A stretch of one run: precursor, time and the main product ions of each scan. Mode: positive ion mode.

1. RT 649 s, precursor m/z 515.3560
{"peaks": [[101.073,17.3],[111.121,15.2],[138.102,12.0],[143.108,16.8],[161.137,20.3],[184.890,9.9],[188.912,11.7],[226.973,16.8],[237.275,16.5],[238.155,13.3],[256.259,24.0],[257.270,12.8],[270.273,16.5],[287.837,11.2],[307.105,12.8],[308.961,9.6],[344.251,10.7],[355.202,11.2],[362.810,9.6],[365.135,16.8],[371.360,12.3],[426.806,14.1],[437.375,9.9],[451.003,11.5],[460.377,12.8],[469.315,23.7],[470.200,11.2],[490.488,15.2],[495.478,10.9],[512.436,9.9],[512.503,11.5],[512.557,12.0],[512.607,12.0],[513.327,9.6],[513.412,25.6],[515.354,100.0]]}

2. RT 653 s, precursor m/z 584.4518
{"peaks": [[118.085,24.2],[123.119,38.3],[124.110,60.9],[126.114,22.6],[190.902,19.8],[207.176,18.1],[219.916,23.4],[233.180,18.1],[242.136,27.4],[268.304,22.2],[271.270,21.0],[274.163,21.8],[275.177,22.2],[281.296,40.7],[282.282,19.0],[283.283,20.6],[286.903,19.0],[299.310,18.1],[307.314,23.4],[311.295,100.0],[312.296,24.6],[313.270,26.2],[384.338,23.8],[385.350,20.6],[407.341,20.6],[409.285,22.6],[425.398,24.6],[464.518,19.8],[495.072,19.0],[495.558,22.6],[523.592,20.6],[543.162,20.6],[545.332,18.5],[567.268,20.6],[582.288,42.7],[584.452,31.9]]}

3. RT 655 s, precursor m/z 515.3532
{"peaks": [[102.092,16.4],[116.082,12.4],[147.125,10.2],[152.078,8.7],[153.033,10.2],[179.108,12.9],[182.196,13.2],[184.889,11.9],[225.205,13.7],[269.974,13.2],[284.268,13.7],[284.926,9.9],[288.220,10.7],[311.260,11.7],[313.927,15.4],[330.815,10.9],[352.800,9.7],[369.232,13.2],[377.687,12.7],[397.380,10.7],[417.948,10.9],[426.369,9.9],[428.416,10.4],[455.746,9.9],[469.302,11.4],[470.306,9.5],[471.294,11.7],[472.330,9.5],[474.280,11.2],[479.407,11.2],[509.917,10.2],[512.416,8.7],[512.510,11.7],[512.569,10.4],[513.407,9.5],[515.354,100.0]]}

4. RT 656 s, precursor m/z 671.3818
{"peaks": [[133.083,12.3],[190.096,8.3],[228.060,8.9],[256.819,10.7],[265.107,8.7],[265.266,8.9],[282.268,11.1],[283.260,16.8],[299.309,13.0],[307.191,13.6],[329.244,9.7],[331.093,8.3],[339.299,9.3],[381.827,13.4],[384.388,8.3],[415.261,13.4],[419.208,14.2],[423.210,8.7],[429.288,10.3],[433.226,8.1],[433.450,8.3],[471.397,9.5],[533.424,8.1],[537.532,8.3],[543.021,10.7],[549.418,13.4],[583.367,10.3],[585.409,10.1],[596.359,8.3],[603.467,8.7],[605.495,9.7],[610.480,10.9],[663.405,8.9],[668.628,8.7],[669.424,28.9],[671.380,100.0]]}

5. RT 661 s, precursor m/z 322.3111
{"peaks": [[84.084,7.8],[97.054,7.2],[98.058,11.5],[110.063,35.9],[111.062,10.8],[124.076,7.3],[138.904,9.5],[152.146,7.8],[180.143,8.7],[194.155,5.6],[214.805,4.7],[266.105,4.2],[320.154,6.2],[320.360,5.1],[322.311,100.0]]}

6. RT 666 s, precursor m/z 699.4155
{"peaks": [[80.946,12.5],[108.874,15.7],[124.996,13.3],[133.093,16.7],[135.001,10.6],[163.152,16.2],[184.076,100.0],[203.128,12.0],[253.271,11.8],[254.836,11.3],[264.269,15.2],[267.297,11.1],[268.273,18.7],[285.232,12.5],[295.218,10.3],[312.297,15.0],[315.120,12.5],[325.286,14.0],[333.203,10.6],[347.174,11.8],[393.208,30.2],[400.992,15.2],[415.300,10.6],[456.988,11.8],[478.751,13.8],[492.199,10.6],[588.576,13.0],[631.488,14.0],[639.397,12.0],[644.584,14.2],[647.399,10.8],[656.626,10.8],[686.591,12.0],[695.542,12.5],[696.722,11.5],[699.413,37.6]]}

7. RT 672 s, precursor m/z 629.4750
{"peaks": [[82.038,10.7],[134.078,11.2],[191.037,8.0],[202.983,7.2],[213.109,6.1],[216.925,11.9],[265.201,7.3],[286.987,13.0],[317.210,6.1],[319.222,6.6],[337.264,8.2],[356.075,8.3],[359.213,8.3],[376.236,6.3],[381.184,7.7],[383.274,4.9],[394.311,8.5],[417.367,7.3],[425.406,6.5],[512.399,9.5],[519.270,6.1],[528.232,7.0],[529.471,5.1],[536.575,8.0],[545.378,7.2],[545.457,9.9],[554.556,5.6],[573.482,6.6],[586.416,13.1],[590.534,8.3],[591.143,4.8],[626.322,10.6],[626.654,5.5],[627.458,5.8],[627.692,5.6],[629.474,100.0]]}

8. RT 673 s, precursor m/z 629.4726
{"peaks": [[90.980,8.9],[121.065,12.5],[162.013,9.1],[177.121,11.4],[190.903,9.1],[218.929,7.8],[260.089,14.4],[268.855,9.5],[277.214,9.7],[317.215,14.4],[323.209,9.3],[332.219,11.0],[335.262,12.1],[351.248,8.3],[359.194,8.5],[371.217,11.9],[429.334,10.2],[435.352,9.1],[439.368,10.2],[465.542,11.9],[472.391,10.4],[483.424,7.8],[486.037,8.1],[515.350,10.0],[571.493,9.5],[580.582,11.9],[585.535,9.1],[590.935,10.4],[611.473,12.3],[623.908,8.7],[625.274,8.5],[626.512,12.3],[626.632,10.8],[627.323,8.7],[627.528,8.3],[629.473,100.0]]}

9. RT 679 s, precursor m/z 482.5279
{"peaks": [[142.117,13.1],[165.086,18.1],[167.103,16.8],[212.245,13.7],[214.254,10.3],[224.874,11.2],[226.249,15.9],[228.159,21.5],[230.245,26.5],[242.294,11.8],[254.283,39.9],[255.280,18.1],[260.974,12.5],[268.300,14.3],[270.314,16.2],[282.317,12.5],[283.321,21.2],[287.313,14.6],[293.171,15.6],[308.918,12.8],[310.074,11.5],[344.183,13.4],[369.274,10.6],[380.388,13.1],[424.282,11.2],[427.309,16.5],[439.359,12.8],[443.313,12.5],[464.513,22.7],[465.233,9.3],[465.546,12.2],[466.528,24.3],[479.232,17.4],[480.351,16.2],[480.538,11.8],[482.528,100.0]]}

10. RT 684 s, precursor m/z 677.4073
{"peaks": [[138.125,12.4],[177.121,14.5],[258.284,9.1],[279.058,14.1],[289.863,8.7],[292.298,13.1],[313.273,12.4],[316.922,8.4],[330.924,11.0],[335.215,10.1],[348.319,10.8],[348.980,9.6],[349.184,10.5],[360.998,10.1],[383.329,13.1],[410.267,8.4],[425.254,18.7],[489.035,8.7],[495.261,9.4],[544.923,9.8],[550.982,8.4],[551.329,11.0],[552.191,9.1],[559.436,10.1],[561.337,12.4],[575.302,12.2],[585.382,9.4],[620.354,15.5],[622.484,13.6],[632.428,8.2],[633.998,11.5],[655.500,9.8],[674.634,10.1],[674.664,12.4],[675.523,10.3],[677.407,100.0]]}

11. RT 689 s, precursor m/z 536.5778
{"peaks": [[87.938,10.3],[125.125,10.2],[133.097,9.0],[147.066,8.4],[149.049,8.4],[191.087,10.9],[207.033,9.0],[254.250,11.5],[263.254,9.0],[264.267,7.8],[282.054,8.5],[282.277,29.8],[283.265,7.6],[283.285,11.2],[285.044,10.8],[299.064,25.4],[305.797,7.9],[308.019,9.4],[311.300,9.9],[318.796,11.1],[324.981,7.8],[328.966,7.6],[340.359,9.3],[361.036,8.1],[371.169,8.1],[379.812,8.8],[391.924,8.2],[408.787,9.9],[415.041,10.2],[416.041,8.5],[417.035,7.9],[490.034,10.5],[491.267,7.9],[534.355,8.1],[534.558,10.2],[536.579,100.0]]}

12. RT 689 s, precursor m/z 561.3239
{"peaks": [[107.050,10.4],[124.901,13.6],[125.025,11.1],[144.988,16.0],[234.223,9.4],[245.085,9.4],[247.231,12.2],[270.315,11.8],[272.191,9.9],[281.848,18.1],[282.281,26.3],[282.323,11.3],[302.338,11.1],[308.808,13.4],[310.301,11.1],[310.329,10.6],[317.347,10.4],[327.336,11.1],[336.980,12.7],[340.819,10.4],[344.996,15.5],[383.143,12.5],[385.302,9.4],[399.239,15.8],[402.877,10.1],[439.136,16.2],[454.811,12.0],[460.138,12.5],[487.358,11.8],[515.325,23.8],[516.338,14.4],[534.185,10.4],[554.394,15.1],[559.382,81.0],[559.519,71.0],[561.327,100.0]]}

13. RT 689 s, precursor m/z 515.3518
{"peaks": [[81.068,12.8],[123.073,16.9],[140.957,9.7],[158.964,15.6],[178.874,14.4],[188.025,15.9],[194.868,15.6],[201.119,23.3],[226.748,13.3],[226.949,9.2],[241.195,10.8],[258.115,13.3],[264.280,15.1],[283.267,26.1],[285.266,11.0],[285.316,10.5],[325.099,15.9],[348.906,11.5],[363.780,12.8],[370.323,10.8],[372.173,13.6],[381.814,14.6],[398.214,11.5],[425.907,13.1],[455.413,10.5],[457.451,12.8],[459.533,11.3],[474.312,11.0],[476.306,9.2],[477.261,13.6],[512.475,14.6],[512.493,9.5],[512.855,15.6],[513.336,12.3],[513.510,17.4],[515.358,100.0]]}

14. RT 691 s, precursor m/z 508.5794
{"peaks": [[98.076,9.6],[104.973,12.2],[125.136,8.3],[162.997,7.0],[228.235,8.3],[241.143,9.3],[252.279,9.5],[254.291,13.2],[256.263,20.6],[264.266,10.0],[270.286,7.6],[281.241,9.5],[282.312,8.3],[283.178,17.2],[283.268,10.4],[283.322,8.7],[284.303,12.8],[286.302,6.5],[287.174,9.5],[296.330,6.9],[304.981,7.2],[320.186,12.4],[336.797,10.8],[352.413,8.0],[407.418,7.6],[410.401,8.3],[437.180,7.6],[453.976,9.3],[459.273,9.1],[469.365,7.0],[492.552,10.4],[505.518,18.4],[506.478,10.2],[506.533,8.7],[506.576,7.0],[508.577,100.0]]}

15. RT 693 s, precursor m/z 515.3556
{"peaks": [[95.085,10.9],[135.003,10.9],[140.957,9.7],[146.096,6.6],[170.949,8.1],[177.993,6.4],[208.894,7.4],[211.072,8.3],[225.105,9.9],[227.251,12.9],[233.035,10.9],[256.266,22.9],[257.276,9.3],[287.156,9.1],[315.187,10.1],[318.794,12.5],[320.802,8.1],[336.812,7.2],[339.184,7.4],[343.289,6.0],[355.678,12.1],[356.894,10.5],[377.086,13.5],[377.395,12.7],[381.802,6.4],[451.438,8.3],[460.249,6.6],[469.321,14.3],[469.356,7.0],[479.369,8.3],[512.463,12.7],[512.495,7.4],[512.565,7.8],[513.372,14.9],[513.481,11.3],[515.357,100.0]]}

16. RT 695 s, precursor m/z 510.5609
{"peaks": [[83.935,11.1],[85.033,10.2],[127.150,10.2],[128.997,11.5],[133.086,10.6],[136.040,11.9],[142.967,14.6],[158.972,15.0],[165.054,11.9],[188.063,11.7],[201.088,12.9],[209.038,9.4],[219.068,9.8],[226.260,10.6],[254.286,35.3],[256.266,27.1],[268.292,10.2],[274.284,10.0],[277.063,14.4],[282.319,10.0],[283.275,9.6],[287.191,14.4],[296.333,11.7],[324.365,10.0],[330.917,10.2],[358.183,11.3],[385.918,9.8],[396.391,11.9],[426.789,10.4],[464.524,11.1],[468.989,13.8],[483.430,9.4],[492.547,16.1],[494.558,11.9],[508.582,100.0],[510.563,56.2]]}

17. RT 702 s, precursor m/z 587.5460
{"peaks": [[115.078,12.4],[121.067,16.6],[132.099,12.1],[204.979,11.9],[253.922,16.4],[254.978,17.2],[264.855,13.7],[283.261,11.3],[286.172,14.5],[299.191,13.2],[325.216,12.4],[345.002,17.9],[358.316,11.3],[360.986,16.6],[362.188,24.5],[400.994,18.5],[406.847,11.9],[418.243,44.3],[473.372,11.6],[474.314,72.6],[475.305,23.5],[475.393,13.5],[476.320,12.4],[476.345,15.6],[522.599,12.9],[530.368,42.5],[530.527,19.8],[531.366,29.0],[543.258,11.6],[543.364,14.0],[546.366,15.6],[552.956,20.3],[584.318,11.3],[584.698,12.9],[585.537,21.6],[587.541,100.0]]}

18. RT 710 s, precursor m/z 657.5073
{"peaks": [[109.105,23.7],[124.007,14.6],[219.159,24.9],[227.203,15.5],[233.196,12.2],[242.286,12.2],[252.272,23.4],[298.097,11.9],[313.270,21.6],[319.223,10.3],[320.229,14.9],[321.243,11.2],[336.418,17.0],[340.312,17.6],[362.264,21.3],[372.195,13.1],[377.274,16.4],[388.358,13.4],[418.144,16.7],[451.277,17.6],[483.486,15.5],[489.106,11.9],[546.972,13.7],[558.045,10.9],[576.496,13.7],[576.991,10.6],[587.419,13.4],[588.522,16.4],[599.457,12.8],[602.927,10.9],[608.592,14.0],[625.404,21.9],[641.564,11.2],[642.627,10.3],[655.498,17.0],[657.504,100.0]]}

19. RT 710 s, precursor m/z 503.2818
{"peaks": [[87.046,10.0],[213.051,9.5],[230.125,10.4],[236.134,6.9],[253.955,11.3],[255.014,7.6],[256.247,10.0],[275.305,11.1],[301.208,13.9],[313.203,7.6],[357.175,10.0],[400.239,7.2],[411.287,11.1],[413.203,10.0],[415.307,7.9],[457.278,35.4],[458.272,12.7],[459.272,7.4],[463.379,10.0],[464.951,13.0],[500.411,9.7],[500.512,13.7],[501.248,10.7],[501.296,11.8],[501.362,8.3],[501.516,16.9],[503.284,100.0]]}

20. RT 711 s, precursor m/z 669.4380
{"peaks": [[158.130,8.7],[203.128,12.8],[219.173,7.1],[252.300,7.9],[264.265,11.8],[265.266,10.0],[280.191,6.9],[282.265,8.1],[283.256,11.2],[309.272,7.3],[311.320,10.8],[327.281,10.0],[339.253,12.0],[340.286,7.5],[342.103,7.7],[347.340,10.2],[348.946,11.0],[397.309,9.4],[417.247,7.3],[486.370,6.7],[497.409,9.3],[513.281,7.3],[530.363,9.1],[546.330,9.8],[575.373,10.4],[623.422,8.7],[628.305,8.7],[630.619,8.3],[647.412,17.9],[654.472,7.1],[667.334,8.1],[667.432,10.4],[667.584,13.0],[667.637,6.9],[667.684,7.5],[669.435,100.0]]}

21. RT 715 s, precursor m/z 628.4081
{"peaks": [[87.048,82.6],[116.083,57.6],[200.119,78.3],[216.089,67.4],[216.916,54.3],[230.134,55.4],[233.175,45.7],[240.779,52.2],[242.292,44.6],[249.154,45.7],[255.163,66.3],[270.250,46.7],[279.178,55.4],[279.234,52.2],[287.307,45.7],[297.079,60.9],[299.259,59.8],[313.269,100.0],[319.228,64.1],[337.272,50.0],[351.235,66.3],[355.270,53.3],[400.992,53.3],[407.350,48.9],[445.385,50.0],[475.283,64.1],[530.376,92.4],[539.597,48.9],[559.385,43.5],[583.437,46.7],[586.441,62.0],[590.222,60.9],[592.566,51.1],[593.520,44.6],[624.347,44.6],[626.661,50.0]]}

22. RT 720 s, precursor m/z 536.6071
{"peaks": [[87.046,15.2],[95.085,12.1],[138.136,12.6],[191.183,14.3],[210.223,12.1],[221.755,13.8],[240.972,11.4],[254.252,15.5],[256.260,14.8],[265.282,14.5],[270.311,23.6],[281.304,13.6],[282.278,76.2],[282.302,14.1],[283.254,10.9],[283.281,27.6],[284.294,14.5],[286.303,13.6],[296.331,14.8],[299.297,10.9],[309.271,12.1],[311.154,13.3],[311.312,14.8],[331.806,14.3],[332.139,11.7],[363.802,19.0],[396.726,12.4],[426.794,14.3],[482.846,12.9],[492.542,16.7],[495.362,11.2],[500.396,10.9],[532.919,11.4],[533.331,17.1],[534.574,17.1],[536.604,100.0]]}

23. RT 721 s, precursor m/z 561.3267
{"peaks": [[158.966,14.6],[183.067,8.8],[193.195,14.4],[200.138,8.2],[204.064,10.1],[213.013,9.7],[213.106,18.5],[251.127,14.2],[282.271,8.4],[284.296,12.9],[310.313,15.9],[310.924,8.6],[321.154,10.5],[328.941,9.7],[342.769,11.8],[391.215,12.2],[396.359,7.9],[400.927,11.8],[421.001,13.7],[457.293,7.7],[493.016,7.5],[509.352,9.2],[513.398,8.8],[514.840,7.9],[515.324,26.4],[515.421,11.8],[516.310,10.1],[533.182,9.4],[533.342,12.7],[533.912,10.7],[536.358,9.9],[541.101,7.3],[558.547,9.4],[559.379,63.7],[559.516,47.0],[561.321,100.0]]}

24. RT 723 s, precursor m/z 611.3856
{"peaks": [[87.046,14.7],[138.134,13.0],[156.097,14.2],[166.097,14.7],[203.134,11.7],[223.126,11.4],[239.196,12.4],[242.277,10.3],[254.827,11.0],[283.258,9.6],[286.311,15.1],[324.304,13.5],[331.239,10.3],[378.910,10.0],[418.254,15.4],[423.011,10.3],[477.313,12.8],[480.279,8.2],[487.020,11.4],[501.506,11.2],[506.556,11.9],[521.307,9.6],[524.297,8.9],[565.556,11.0],[566.975,12.1],[571.214,12.6],[591.188,10.0],[608.338,8.2],[608.450,11.7],[608.545,13.0],[608.691,15.8],[609.083,10.3],[609.332,100.0],[609.385,17.7],[609.525,11.7],[609.638,12.4]]}

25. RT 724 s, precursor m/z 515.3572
{"peaks": [[90.980,16.3],[138.902,10.9],[139.040,12.4],[150.933,10.0],[160.983,12.2],[220.955,7.6],[226.955,10.9],[242.930,12.4],[256.274,12.6],[257.267,10.7],[258.969,10.7],[274.284,12.0],[275.059,9.1],[283.270,25.9],[284.270,8.9],[288.154,7.6],[296.823,13.7],[342.112,7.4],[354.236,10.2],[399.107,14.8],[401.398,8.5],[413.253,8.5],[426.798,7.8],[427.266,9.1],[443.345,7.8],[445.247,11.5],[469.310,11.3],[470.347,10.7],[481.265,11.3],[494.546,15.0],[512.511,8.5],[512.999,7.8],[513.514,20.7],[513.580,8.7],[513.625,7.6],[515.357,100.0]]}

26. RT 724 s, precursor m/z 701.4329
{"peaks": [[131.041,11.8],[145.103,17.3],[167.073,13.4],[167.921,10.8],[180.137,10.5],[184.074,100.0],[189.021,16.3],[206.897,10.5],[216.928,14.2],[218.956,10.5],[228.154,11.3],[261.162,14.7],[275.237,13.6],[282.276,9.7],[323.185,15.2],[325.139,13.4],[347.275,11.5],[359.079,14.4],[387.380,11.0],[531.001,9.7],[544.623,10.2],[555.214,10.8],[560.919,12.6],[591.377,10.5],[607.495,14.7],[622.550,13.4],[629.533,13.4],[631.499,11.5],[631.550,9.7],[633.500,11.3],[645.373,10.8],[659.605,10.8],[679.494,13.6],[698.453,13.9],[699.527,12.9],[701.428,41.5]]}

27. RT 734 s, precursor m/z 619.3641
{"peaks": [[111.114,9.4],[120.984,8.5],[140.145,12.5],[149.131,13.0],[176.114,14.1],[204.052,15.3],[216.923,10.4],[254.816,8.5],[256.265,20.5],[262.250,11.6],[270.003,9.2],[284.291,12.0],[284.905,11.3],[327.198,7.8],[357.188,7.8],[387.269,10.1],[451.199,9.4],[475.276,14.1],[477.992,11.1],[515.312,9.2],[521.890,9.7],[527.331,10.1],[540.014,9.0],[559.535,13.4],[560.600,10.6],[561.323,9.2],[571.378,8.3],[573.349,10.6],[573.404,9.0],[595.858,11.1],[616.357,13.4],[616.486,13.7],[616.576,16.3],[617.419,9.4],[617.526,9.4],[619.361,100.0]]}

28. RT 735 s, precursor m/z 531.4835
{"peaks": [[158.964,11.6],[163.128,7.3],[188.043,9.4],[226.953,8.2],[257.151,7.6],[260.993,9.8],[283.267,6.3],[298.972,4.7],[305.208,8.8],[361.794,9.0],[371.159,9.6],[395.207,9.0],[411.386,6.7],[415.306,8.4],[424.774,9.0],[465.121,6.9],[485.300,10.0],[486.308,10.4],[490.992,6.1],[517.007,6.5],[528.550,14.3],[529.378,5.7],[529.567,8.2],[531.483,100.0]]}

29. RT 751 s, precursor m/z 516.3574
{"peaks": [[164.000,45.2],[165.928,42.9],[167.069,50.8],[176.067,38.1],[178.024,21.4],[242.938,31.7],[252.264,96.8],[254.144,45.2],[256.265,92.9],[258.840,49.2],[264.273,65.0],[289.172,40.5],[300.807,22.2],[315.200,40.5],[319.794,30.1],[321.107,40.5],[346.336,42.9],[363.013,27.8],[411.801,29.4],[428.453,35.7],[458.262,26.2],[469.321,100.0],[470.319,29.4],[479.011,21.4],[480.186,39.7],[502.310,33.3],[505.049,35.7],[507.156,38.9],[510.052,19.0],[513.321,31.7],[513.523,19.0],[514.240,24.6],[514.519,38.1],[514.573,23.0],[516.362,33.3]]}

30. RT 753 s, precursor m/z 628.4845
{"peaks": [[95.088,6.3],[165.153,7.8],[184.889,4.9],[195.019,7.0],[216.924,5.1],[242.842,5.1],[264.262,5.3],[276.308,4.7],[279.150,4.7],[283.317,6.5],[290.082,4.6],[313.272,4.8],[314.286,6.7],[314.938,5.5],[319.054,5.9],[340.361,4.7],[384.960,6.8],[386.369,5.9],[495.268,5.9],[518.992,7.3],[527.344,6.0],[560.498,100.0],[561.367,5.8],[561.501,32.4],[561.560,6.8],[561.919,5.0],[562.504,6.3],[565.160,6.0],[566.555,4.9],[581.078,5.4],[585.394,7.8],[611.584,6.4],[625.352,4.7],[626.336,5.1],[626.642,5.0],[626.908,5.9]]}

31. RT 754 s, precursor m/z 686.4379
{"peaks": [[53.019,6.1],[131.072,12.1],[151.150,8.4],[175.034,7.1],[193.001,7.1],[205.113,7.9],[229.145,10.1],[233.173,7.4],[258.913,6.3],[262.250,6.1],[262.823,8.9],[271.262,7.4],[304.260,7.7],[318.210,7.2],[319.225,11.8],[356.831,7.9],[359.774,5.6],[361.000,7.1],[398.914,6.8],[506.000,6.4],[542.497,6.0],[545.449,9.8],[547.318,6.8],[559.781,8.1],[560.416,8.2],[560.500,100.0],[560.656,6.6],[561.507,17.4],[561.848,7.7],[562.505,14.0],[612.120,6.3],[632.415,7.6],[671.451,7.7],[683.257,6.8],[684.567,10.1],[684.733,5.8]]}

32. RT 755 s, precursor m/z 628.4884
{"peaks": [[107.971,5.3],[176.067,4.9],[229.061,4.6],[276.266,3.8],[283.264,4.2],[296.332,5.2],[297.202,4.4],[299.258,4.7],[311.176,5.4],[313.277,4.8],[322.327,3.9],[323.238,4.3],[337.278,3.7],[355.081,3.5],[464.222,3.9],[485.297,3.9],[534.491,4.0],[537.114,4.0],[549.298,4.6],[560.113,3.6],[560.160,3.8],[560.500,100.0],[560.566,6.3],[560.603,5.7],[561.243,4.5],[561.503,45.9],[561.580,4.3],[562.359,3.5],[562.508,15.4],[562.576,5.3],[565.371,3.7],[585.394,4.5],[585.521,3.9],[593.514,3.9],[626.349,3.7],[626.647,3.8]]}

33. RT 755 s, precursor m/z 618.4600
{"peaks": [[80.947,12.1],[82.943,8.4],[132.985,10.6],[148.116,11.2],[208.139,10.4],[246.961,8.1],[248.990,10.6],[255.172,8.8],[256.256,9.3],[295.108,8.4],[328.210,11.7],[369.355,10.4],[401.963,9.3],[437.399,9.7],[515.310,10.1],[516.899,9.3],[532.962,10.1],[554.423,8.8],[557.679,11.7],[558.538,10.8],[558.975,11.2],[560.498,100.0],[560.597,14.3],[561.504,51.8],[562.510,21.6],[566.846,11.2],[573.356,8.6],[574.201,10.6],[574.393,15.9],[577.640,11.0],[590.452,8.4],[613.638,10.1],[614.614,12.3],[615.577,35.5],[616.539,11.9],[616.581,25.3]]}

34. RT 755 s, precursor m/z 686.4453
{"peaks": [[82.968,9.4],[152.085,7.9],[157.127,10.2],[175.951,10.7],[239.008,8.4],[240.285,10.4],[242.289,16.0],[262.171,9.9],[268.253,9.9],[270.122,7.1],[294.979,6.0],[298.990,6.0],[304.276,6.8],[311.285,7.3],[317.233,8.3],[331.246,7.1],[363.097,7.3],[397.242,6.5],[452.938,6.3],[453.344,7.1],[461.340,7.9],[560.498,100.0],[560.563,8.9],[560.640,6.1],[561.509,23.8],[595.423,6.0],[601.034,6.0],[616.537,6.0],[619.364,6.6],[672.567,6.0],[674.548,6.1],[683.410,8.1],[683.571,12.1],[683.609,7.1],[684.440,6.1],[684.558,10.0]]}

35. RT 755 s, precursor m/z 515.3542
{"peaks": [[176.067,16.7],[184.179,15.7],[184.890,20.5],[210.119,18.9],[225.104,17.3],[239.149,16.3],[241.053,14.4],[256.262,14.7],[257.265,17.6],[258.259,17.0],[259.285,18.9],[261.145,15.4],[264.268,16.0],[274.284,16.0],[283.261,20.8],[284.262,20.5],[290.957,15.7],[311.306,12.8],[312.310,11.9],[356.863,11.2],[391.152,21.8],[399.178,15.7],[411.859,15.4],[423.281,11.5],[423.491,13.8],[428.811,12.2],[459.276,10.9],[461.327,13.1],[469.325,21.8],[469.962,11.2],[474.281,13.5],[474.991,12.5],[505.587,15.4],[513.218,12.2],[513.502,10.6],[515.357,100.0]]}

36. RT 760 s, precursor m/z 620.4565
{"peaks": [[80.947,21.7],[128.146,24.0],[161.113,22.1],[163.009,27.6],[191.070,22.6],[225.106,36.9],[265.249,19.3],[290.976,24.0],[301.110,26.3],[310.131,26.3],[329.979,19.8],[357.391,27.6],[371.078,19.3],[380.189,20.3],[477.983,25.3],[480.520,21.2],[485.098,21.7],[490.833,27.2],[518.571,20.3],[540.993,26.3],[554.363,22.6],[554.557,22.6],[558.019,29.5],[560.501,100.0],[561.503,59.9],[561.688,21.2],[562.518,23.5],[562.631,28.1],[563.503,24.9],[572.466,20.3],[573.361,45.6],[604.638,30.9],[606.600,18.4],[617.593,28.6],[617.923,23.0],[618.595,39.6]]}

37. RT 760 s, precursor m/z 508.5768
{"peaks": [[89.069,16.1],[102.094,11.7],[133.085,10.5],[162.048,11.2],[175.039,11.4],[207.172,13.0],[254.241,9.2],[254.279,18.6],[254.996,10.8],[258.280,13.0],[270.316,15.5],[271.271,9.0],[271.333,15.2],[271.986,10.3],[282.270,11.0],[282.312,13.0],[283.319,9.4],[284.354,8.7],[285.304,14.1],[286.308,9.4],[295.035,9.4],[297.337,12.1],[309.007,11.9],[367.422,14.1],[371.150,8.7],[372.963,12.1],[380.421,12.1],[381.315,15.2],[464.509,11.0],[465.522,9.0],[469.330,12.1],[492.556,11.0],[493.538,11.4],[494.440,12.1],[506.526,15.0],[508.576,100.0]]}

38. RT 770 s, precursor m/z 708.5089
{"peaks": [[132.106,5.0],[138.907,5.3],[162.049,6.8],[186.083,4.6],[200.952,4.6],[202.016,5.5],[251.124,4.9],[266.851,4.8],[290.970,5.4],[323.155,5.2],[334.182,4.9],[355.932,5.4],[366.978,5.2],[413.138,4.6],[439.203,6.4],[495.272,34.8],[496.264,20.9],[541.373,7.0],[549.311,5.1],[551.328,100.0],[552.331,19.5],[553.341,6.5],[571.450,4.8],[591.497,5.2],[592.506,5.6],[607.389,81.4],[608.391,47.2],[609.396,5.6],[639.490,8.6],[663.453,54.4],[664.455,46.6],[664.558,5.0],[665.458,6.6],[665.477,7.0],[668.695,4.9],[692.481,4.9]]}

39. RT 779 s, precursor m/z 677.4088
{"peaks": [[439.204,11.8],[440.207,3.3],[495.266,76.2],[496.269,13.6],[551.328,100.0],[552.333,19.2],[607.392,74.6],[608.394,24.8],[663.452,57.9],[664.457,9.3],[677.404,7.1]]}

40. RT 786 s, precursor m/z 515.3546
{"peaks": [[82.948,10.5],[118.892,16.8],[135.007,20.5],[137.136,10.5],[147.079,17.1],[149.107,18.2],[162.049,15.4],[184.889,16.8],[216.927,13.7],[228.237,13.7],[238.163,12.2],[256.265,14.5],[259.278,9.7],[274.807,10.5],[279.805,14.2],[283.261,14.8],[301.301,11.1],[311.296,9.7],[311.334,10.8],[313.065,19.1],[336.814,21.9],[344.080,15.1],[435.273,13.1],[451.188,11.1],[453.780,10.8],[458.982,18.5],[469.305,16.5],[471.327,16.5],[473.220,15.1],[487.229,10.3],[510.555,11.4],[512.353,12.0],[512.510,10.3],[513.483,12.8],[513.544,11.1],[515.352,100.0]]}

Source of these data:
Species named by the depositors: Homo sapiens
Instrument: maXis
Preparation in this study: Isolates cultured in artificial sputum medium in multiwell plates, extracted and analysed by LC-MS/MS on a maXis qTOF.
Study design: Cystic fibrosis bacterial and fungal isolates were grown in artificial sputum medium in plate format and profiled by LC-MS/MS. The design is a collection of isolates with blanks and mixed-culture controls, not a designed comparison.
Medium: artificial sputum medium
Material: culture
Project: CF Strains ASM Media
Tags: Cystic Fibrosis, isolates, pathogen
